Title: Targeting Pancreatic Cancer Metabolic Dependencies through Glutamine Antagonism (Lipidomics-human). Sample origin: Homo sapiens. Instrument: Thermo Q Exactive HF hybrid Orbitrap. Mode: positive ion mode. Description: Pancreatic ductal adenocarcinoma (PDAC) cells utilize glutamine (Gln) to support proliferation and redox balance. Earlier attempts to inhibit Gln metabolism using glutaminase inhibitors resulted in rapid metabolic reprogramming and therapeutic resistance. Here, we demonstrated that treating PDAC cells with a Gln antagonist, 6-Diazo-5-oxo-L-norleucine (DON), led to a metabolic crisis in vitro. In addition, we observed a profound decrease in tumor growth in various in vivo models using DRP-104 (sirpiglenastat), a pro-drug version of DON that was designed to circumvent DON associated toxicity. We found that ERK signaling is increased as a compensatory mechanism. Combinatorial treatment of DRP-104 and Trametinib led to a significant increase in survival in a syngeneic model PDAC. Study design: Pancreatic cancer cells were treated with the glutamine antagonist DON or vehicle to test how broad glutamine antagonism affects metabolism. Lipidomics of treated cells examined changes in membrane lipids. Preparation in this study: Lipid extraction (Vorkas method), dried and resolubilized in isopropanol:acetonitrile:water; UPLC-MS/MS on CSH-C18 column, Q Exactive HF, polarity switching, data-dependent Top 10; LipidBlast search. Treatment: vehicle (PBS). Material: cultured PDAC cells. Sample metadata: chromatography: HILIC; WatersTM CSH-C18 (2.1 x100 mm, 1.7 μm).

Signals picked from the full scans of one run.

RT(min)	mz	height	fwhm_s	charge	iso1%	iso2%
11.72	121.4860	2.6e4	31	-	-	-
11.72	243.2065	2.0e4	8	-	-	-
11.72	256.1751	1.9e4	10	-	-	-
11.74	513.1384	1.4e5	17	1	26	-
11.74	222.0291	1.1e5	23	-	-	-
11.74	345.1050	1.1e5	12	-	-	-
11.74	100.0762	7.7e4	19	-	-	-
11.74	110.0922	6.9e4	10	-	-	-
11.74	69.0343	6.6e4	9	-	-	-
11.74	263.0496	5.5e4	17	-	-	-
11.74	163.1329	3.9e4	43	-	-	-
11.74	485.8385	3.9e4	17	-	-	-
11.74	228.0372	3.8e4	20	-	-	-
11.74	285.1189	3.3e4	13	-	-	-
11.74	322.0696	2.5e4	16	-	-	-
11.74	535.1205	2.3e4	15	-	-	-
11.74	375.0895	2.1e4	9	-	-	-
11.76	121.5242	1.5e5	20	-	-	-
11.76	121.4811	1.3e5	5	-	-	-
11.76	144.0657	1.3e5	12	-	-	-
11.76	77.7733	1.2e5	5	-	-	-
11.76	284.0322	8.4e4	21	-	-	-
11.76	121.4581	8.0e4	22	-	-	-
11.76	77.7391	7.5e4	12	-	-	-
11.76	121.5477	7.0e4	4	-	-	-
11.76	77.7851	7.0e4	8	-	-	-
11.76	184.1035	4.3e4	21	-	-	-
11.76	77.7641	4.1e4	34	-	-	-
11.76	177.0331	3.5e4	5	-	-	-
11.76	263.0737	2.9e4	17	-	-	-
11.76	80.9740	2.8e4	27	-	-	-
11.76	121.5384	2.8e4	20	-	-	-
11.76	264.0546	2.7e4	17	-	-	-
11.76	551.0847	2.7e4	9	-	-	-
11.76	184.0093	2.5e4	17	-	-	-
11.76	121.4614	2.3e4	15	-	-	-
11.76	93.4724	2.2e4	18	-	-	-
11.76	262.1273	2.0e4	25	-	-	-
11.78	165.0506	1.3e5	4	-	-	-
11.78	121.5021	1.1e5	10	-	-	-
11.78	77.7508	9.1e4	7	-	-	-
11.78	77.7740	7.6e4	8	-	-	-
11.78	186.0797	6.2e4	18	-	-	-
11.78	111.0687	5.0e4	34	-	-	-
11.78	184.6211	4.8e4	14	-	-	-
11.78	138.0549	3.7e4	24	-	-	-
11.78	104.0522	3.5e4	12	-	-	-
11.78	172.1332	2.3e4	38	-	-	-
11.78	184.0180	2.2e4	14	-	-	-
11.78	349.0729	2.1e4	9	-	-	-
11.78	217.1071	2.0e4	15	-	-	-
11.78	184.1282	1.9e4	13	-	-	-
11.80	165.1271	1.4e5	13	-	-	-
11.80	194.0848	9.0e4	64	-	-	-
11.80	274.0686	6.0e4	13	-	-	-
11.80	281.0571	3.3e4	15	-	-	-
11.80	184.2503	2.2e4	23	-	-	-
11.80	166.0626	2.0e4	12	-	-	-
11.80	240.0307	1.9e4	17	-	-	-
11.83	121.4797	1.2e5	9	-	-	-
11.83	207.0586	4.9e4	21	-	-	-
11.83	310.1125	4.4e4	17	-	-	-
11.83	470.1434	4.4e4	21	-	-	-
11.83	82.0530	3.4e4	12	-	-	-
11.83	118.0665	3.2e4	9	-	-	-
11.83	109.0765	3.0e4	32	-	-	-
11.83	77.7273	2.9e4	10	-	-	-
11.83	427.1052	2.7e4	14	-	-	-
11.83	138.9885	1.8e4	8	-	-	-
11.85	77.7725	9.9e4	10	-	-	-
11.85	110.0506	9.8e4	9	-	-	-
11.85	118.0560	6.5e4	9	-	-	-
11.85	184.6686	6.4e4	13	-	-	-
11.85	203.1708	3.9e4	24	-	-	-
11.85	93.0409	2.8e4	26	-	-	-
11.85	479.0745	2.8e4	9	-	-	-
11.85	389.1206	2.7e4	10	-	-	-
11.85	144.9507	2.1e4	12	-	-	-
11.87	117.0824	7.1e4	22	-	-	-
11.87	183.4816	7.1e4	20	2	38	-
11.87	166.0973	3.8e4	13	-	-	-
11.87	77.0282	3.8e4	13	-	-	-
11.87	121.0450	3.7e4	14	-	-	-
11.87	165.1132	3.4e4	43	-	-	-
11.87	88.0604	3.1e4	28	-	-	-
11.87	121.5148	3.0e4	54	-	-	-
11.87	89.0604	2.8e4	30	-	-	-
11.87	121.4361	2.5e4	12	-	-	-
11.87	164.5856	1.8e4	9	-	-	-
11.89	117.0761	1.4e5	10	-	-	-
11.89	82.0531	2.8e4	5	-	-	-
11.89	235.0000	2.7e4	6	-	-	-
11.89	105.0745	2.2e4	18	-	-	-
11.91	156.0426	1.6e5	11	2	13	-
11.91	157.0741	1.5e5	32	-	-	-
11.91	121.4817	8.1e4	6	-	-	-
11.91	77.7510	5.9e4	6	-	-	-
11.91	178.0087	5.0e4	13	-	-	-
11.91	183.0199	4.2e4	10	-	-	-
11.91	120.0951	3.2e4	27	-	-	-
11.91	171.9595	2.9e4	21	-	-	-
11.91	376.1752	2.9e4	16	-	-	-
11.91	218.0286	2.8e4	12	-	-	-
11.91	184.6214	2.6e4	15	-	-	-
11.91	198.0632	2.6e4	23	-	-	-
11.91	126.0665	2.5e4	48	-	-	-
11.91	251.0540	2.2e4	12	-	-	-
11.91	130.0865	2.2e4	56	-	-	-
11.91	174.0874	2.1e4	34	-	-	-
11.91	113.1158	1.9e4	27	-	-	-
11.91	205.2296	1.9e4	19	-	-	-
11.91	409.0464	1.9e4	11	-	-	-
11.93	92.0470	1.2e5	23	-	-	-
11.93	77.7499	9.0e4	14	-	-	-
11.93	121.5026	7.8e4	12	-	-	-
11.93	167.0923	7.8e4	28	-	-	-
11.93	77.7842	6.3e4	14	-	-	-
11.93	195.0028	3.9e4	13	-	-	-
11.93	227.1142	3.1e4	14	-	-	-
11.93	155.1544	2.9e4	46	-	-	-
11.93	213.0182	2.7e4	14	-	-	-
11.93	194.0327	2.3e4	9	-	-	-
11.93	284.1334	2.1e4	18	-	-	-
11.93	89.1080	2.0e4	6	-	-	-
11.93	486.1943	1.8e4	14	-	-	-
11.95	187.0700	1.6e5	23	-	-	-
11.95	121.4798	1.1e5	14	-	-	-
11.95	102.0717	8.4e4	27	-	-	-
11.95	196.0394	8.0e4	14	-	-	-
11.95	198.0527	6.7e4	14	-	-	-
11.95	112.0873	5.9e4	44	-	-	-
11.95	87.0529	3.3e4	39	-	-	-
11.95	155.0130	2.8e4	9	-	-	-
11.95	145.0138	2.8e4	90	-	-	-
11.95	115.1233	2.7e4	31	-	-	-
11.95	288.1187	2.2e4	9	-	-	-
11.95	139.1232	2.2e4	26	-	-	-
11.95	135.1018	2.0e4	43	-	-	-
11.95	363.1870	1.9e4	12	-	-	-
11.95	421.1107	1.8e4	10	-	-	-
11.97	117.0762	1.4e5	17	-	-	-
11.97	235.0804	3.2e4	18	-	-	-
11.97	166.0268	3.1e4	8	-	-	-
11.97	260.0267	3.0e4	12	-	-	-
11.97	77.7789	2.4e4	6	-	-	-
11.97	130.0613	2.4e4	8	-	-	-
11.97	138.0663	2.1e4	26	-	-	-
11.97	199.0430	2.1e4	13	-	-	-
11.97	167.0608	1.9e4	31	-	-	-
12.00	77.7383	5.5e4	9	-	-	-
12.00	173.0211	5.2e4	15	-	-	-
12.00	125.0381	2.1e4	45	-	-	-
12.00	295.0366	1.9e4	12	-	-	-
12.02	118.0615	1.7e5	14	-	-	-
12.02	100.0561	8.6e4	27	-	-	-
12.02	497.1468	3.2e4	17	-	-	-
12.02	251.0699	2.5e4	16	-	-	-
12.02	109.1017	2.1e4	50	-	-	-
12.04	77.7503	5.1e4	4	-	-	-
12.04	150.0137	2.3e4	9	-	-	-
12.04	184.0317	2.3e4	9	-	-	-
12.04	122.0967	2.0e4	11	-	-	-
12.06	86.0648	3.6e4	13	-	-	-
12.06	165.9826	3.4e4	71	-	-	-
12.06	129.0662	3.1e4	34	-	-	-
12.06	219.0974	2.1e4	9	-	-	-
12.06	108.0812	2.0e4	42	-	-	-
12.08	77.7726	6.1e4	11	-	-	-
12.08	121.5019	5.6e4	19	-	-	-
12.08	118.0666	5.2e4	10	-	-	-
12.08	486.0154	4.3e4	9	-	-	-
12.08	652.0516	2.7e4	17	-	-	-
12.08	331.1105	2.6e4	8	-	-	-
12.08	154.0211	2.0e4	20	-	-	-
12.08	240.1421	1.9e4	26	-	-	-
12.08	489.1138	1.8e4	11	-	-	-
12.10	165.0505	1.6e5	19	-	-	-
12.10	165.1272	1.2e5	19	-	-	-
12.10	325.0426	9.6e4	22	-	-	-
12.10	121.5234	8.8e4	12	-	-	-
12.10	405.0087	6.9e4	16	-	-	-
12.10	103.0871	3.1e4	58	-	-	-
12.10	121.5455	3.0e4	9	-	-	-
12.10	625.1140	3.0e4	16	-	-	-
12.10	228.2323	2.2e4	29	-	-	-
12.10	139.0583	2.1e4	17	-	-	-
12.10	361.0512	2.0e4	23	-	-	-
12.10	243.2064	2.0e4	23	-	-	-
12.10	187.9967	2.0e4	7	-	-	-
12.10	360.1492	1.9e4	31	-	-	-
12.12	308.1891	5.8e4	17	-	-	-
12.12	168.0658	5.3e4	17	-	-	-
12.12	77.7382	3.2e4	13	-	-	-
12.12	126.0552	3.2e4	13	-	-	-
12.12	309.0888	3.1e4	17	-	-	-
12.12	70.0660	3.1e4	22	-	-	-
12.12	157.0285	2.0e4	34	-	-	-
12.12	77.7273	1.9e4	9	-	-	-
12.12	144.9276	1.8e4	13	-	-	-
12.15	630.0696	8.1e4	17	1	19	-
